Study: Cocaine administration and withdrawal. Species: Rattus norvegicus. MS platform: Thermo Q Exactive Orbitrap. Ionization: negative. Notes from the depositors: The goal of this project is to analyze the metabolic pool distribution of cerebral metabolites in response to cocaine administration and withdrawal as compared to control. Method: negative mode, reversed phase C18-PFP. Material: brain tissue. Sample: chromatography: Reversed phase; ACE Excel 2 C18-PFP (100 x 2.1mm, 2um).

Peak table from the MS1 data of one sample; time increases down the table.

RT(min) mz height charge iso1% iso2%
5.91 434.5 9.3e3 - - -
5.91 701.2 8.8e3 - - -
5.91 919.7 7.1e3 - - -
5.91 242.4 7.0e3 - - -
5.91 567.6 6.4e3 - - -
5.92 432.9 4.4e4 1 43 -
5.92 341.2 4.1e4 1 20 -
5.92 328.3 1.9e4 - - -
5.92 923.1 1.8e4 - - -
5.92 732.6 1.5e4 - - -
5.92 410.3 1.5e4 - - -
5.92 758.5 1.3e4 - - -
5.92 846.3 1.3e4 - - -
5.92 540.2 1.2e4 - - -
5.92 941.6 1.1e4 - - -
5.92 632.0 1.0e4 - - -
5.92 815.6 9.3e3 - - -
5.92 323.4 7.9e3 - - -
5.92 814.5 7.1e3 - - -
5.92 506.8 6.8e3 - - -
5.93 661.6 3.5e4 - - -
5.93 924.2 2.0e4 - - -
5.93 315.0 1.4e4 - - -
5.93 541.6 1.3e4 - - -
5.93 953.3 1.1e4 - - -
5.93 879.0 1.1e4 - - -
5.93 828.5 1.1e4 - - -
5.93 402.2 1.0e4 - - -
5.93 849.1 9.4e3 - - -
5.93 720.8 9.2e3 - - -
5.93 539.6 9.0e3 - - -
5.93 696.4 7.1e3 - - -
5.93 782.5 6.6e3 - - -
5.94 928.5 4.2e4 - - -
5.94 862.8 2.6e4 - - -
5.94 432.5 2.2e4 - - -
5.94 829.6 1.5e4 - - -
5.94 830.7 1.4e4 - - -
5.94 850.2 1.4e4 - - -
5.94 609.1 1.2e4 - - -
5.94 530.0 1.1e4 - - -
5.94 935.7 8.7e3 - - -
5.94 892.1 2.6e4 1 23 -
5.94 819.2 2.6e4 - - -
5.94 958.7 1.5e4 - - -
5.94 733.3 1.3e4 - - -
5.94 671.1 1.1e4 - - -
5.94 956.9 1.0e4 - - -
5.94 607.6 9.3e3 - - -
5.94 474.5 8.5e3 - - -
5.94 692.1 7.2e3 - - -
5.94 910.6 6.5e3 - - -
5.94 921.4 6.5e3 - - -
5.94 824.7 6.4e3 - - -
5.95 883.3 1.8e4 - - -
5.95 861.5 1.7e4 - - -
5.95 692.6 1.5e4 - - -
5.95 823.2 1.2e4 - - -
5.95 451.3 1.2e4 - - -
5.95 821.4 1.0e4 - - -
5.95 796.5 9.8e3 - - -
5.95 245.2 9.1e3 - - -
5.95 626.9 9.1e3 - - -
5.95 591.6 9.0e3 - - -
5.95 997.3 6.1e3 - - -
5.95 375.2 3.9e4 - - -
5.95 405.3 3.7e4 - - -
5.95 755.2 3.2e4 - - -
5.95 658.8 2.7e4 - - -
5.95 761.7 2.5e4 - - -
5.95 406.4 2.1e4 - - -
5.95 538.5 1.9e4 - - -
5.95 713.3 1.4e4 - - -
5.95 690.5 1.4e4 - - -
5.95 864.5 1.4e4 - - -
5.95 826.0 1.4e4 - - -
5.95 619.8 1.4e4 - - -
5.95 950.0 1.3e4 1 94 -
5.95 498.8 1.1e4 - - -
5.95 729.6 1.1e4 - - -
5.95 293.1 1.1e4 - - -
5.95 693.0 1.1e4 - - -
5.95 671.5 1.0e4 - - -
5.95 87.0 9.4e3 - - -
5.95 911.5 8.8e3 - - -
5.95 972.5 8.7e3 - - -
5.95 787.7 8.1e3 - - -
5.95 543.0 7.6e3 - - -
5.95 884.8 7.2e3 - - -
5.95 521.8 7.0e3 - - -
5.96 754.7 5.0e4 1 33 -
5.96 273.3 3.1e4 1 24 -
5.96 744.8 2.7e4 - - -
5.96 335.3 2.4e4 - - -
5.96 673.6 1.8e4 - - -
5.96 672.7 1.6e4 - - -
5.96 821.8 1.5e4 - - -
5.96 846.9 1.5e4 - - -
5.96 199.1 1.4e4 - - -
5.96 800.5 1.3e4 - - -
5.96 954.6 1.3e4 - - -
5.96 859.7 1.2e4 - - -
5.96 259.3 1.1e4 - - -
5.96 706.3 1.1e4 - - -
5.96 919.6 9.9e3 - - -
5.96 774.9 9.5e3 - - -
5.96 858.7 9.0e3 - - -
5.96 722.8 8.8e3 - - -
5.96 466.7 8.0e3 - - -
5.96 677.5 8.0e3 - - -
5.96 457.4 7.4e3 - - -
5.96 812.1 6.4e3 - - -
5.96 857.4 6.4e3 - - -
5.96 614.6 6.3e3 - - -
5.96 463.4 6.2e3 - - -
5.97 659.7 5.0e4 - - -
5.97 648.7 4.7e4 1 61 -
5.97 407.3 3.3e4 - - -
5.97 373.1 1.9e4 - - -
5.97 773.6 1.6e4 - - -
5.97 657.5 1.5e4 - - -
5.97 374.2 1.2e4 - - -
5.97 898.4 1.1e4 - - -
5.97 962.3 1.1e4 1 63 -
5.97 441.3 9.9e3 - - -
5.97 348.8 9.8e3 - - -
5.97 881.7 9.7e3 - - -
5.97 654.3 9.5e3 - - -
5.97 501.3 8.6e3 - - -
5.97 439.2 7.3e3 - - -
5.97 520.9 6.9e3 - - -
5.97 896.9 3.6e4 - - -
5.97 418.5 3.5e4 - - -
5.97 891.4 3.4e4 - - -
5.97 976.7 2.9e4 1 30 -
5.97 987.1 2.8e4 - - -
5.97 862.2 2.1e4 - - -
5.97 951.6 2.1e4 - - -
5.97 685.3 2.1e4 - - -
5.97 841.2 1.7e4 - - -
5.97 698.8 1.5e4 - - -
5.97 413.3 1.4e4 - - -
5.97 722.3 1.4e4 - - -
5.97 741.9 1.3e4 - - -
5.97 430.3 1.3e4 - - -
5.97 731.5 1.1e4 - - -
5.97 895.7 9.3e3 - - -
5.97 985.2 9.3e3 - - -
5.97 652.3 7.9e3 - - -
5.97 493.3 7.7e3 - - -
5.97 562.6 7.5e3 - - -
5.97 207.1 7.4e3 - - -
5.97 197.2 6.7e3 - - -
5.98 663.7 3.1e4 - - -
5.98 326.7 2.3e4 - - -
5.98 448.5 1.2e4 - - -
5.98 643.1 8.1e3 - - -
5.98 483.4 7.6e3 - - -
5.98 261.3 6.7e3 - - -
5.99 417.3 5.0e4 - - -
5.99 556.3 3.1e4 - - -
5.99 914.5 2.9e4 - - -
5.99 427.0 2.7e4 - - -
5.99 956.2 2.1e4 - - -
5.99 402.8 1.7e4 - - -
5.99 603.0 1.6e4 - - -
5.99 739.4 1.5e4 - - -
5.99 452.3 1.4e4 - - -
5.99 701.8 1.4e4 - - -
5.99 851.5 1.3e4 - - -
5.99 411.4 7.6e3 - - -
5.99 999.8 7.5e3 - - -
6.00 634.9 5.1e4 1 38 -
6.00 428.8 5.0e4 1 37 -
6.00 688.1 2.8e4 - - -
6.00 666.6 2.4e4 - - -
6.00 687.3 2.3e4 - - -
6.00 662.7 2.2e4 - - -
6.00 428.0 2.1e4 - - -
6.00 564.1 1.8e4 - - -
6.00 752.0 1.5e4 - - -
6.00 364.5 1.2e4 - - -
6.00 558.4 1.2e4 - - -
6.00 183.1 1.2e4 - - -
6.00 900.3 1.2e4 - - -
6.00 952.8 8.5e3 - - -
6.00 609.6 8.0e3 - - -
6.00 426.4 7.4e3 - - -
6.00 801.9 6.6e3 - - -
6.00 372.3 6.4e3 - - -
6.00 370.8 4.6e4 - - -
6.00 667.1 2.7e4 1 56 -
6.00 701.4 2.1e4 - - -
6.00 726.7 1.9e4 - - -
6.00 742.6 1.8e4 1 68 -
6.00 679.5 1.7e4 - - -
6.00 830.5 1.6e4 - - -
6.00 852.5 1.3e4 - - -
6.00 824.8 1.2e4 - - -
6.00 753.1 1.2e4 - - -
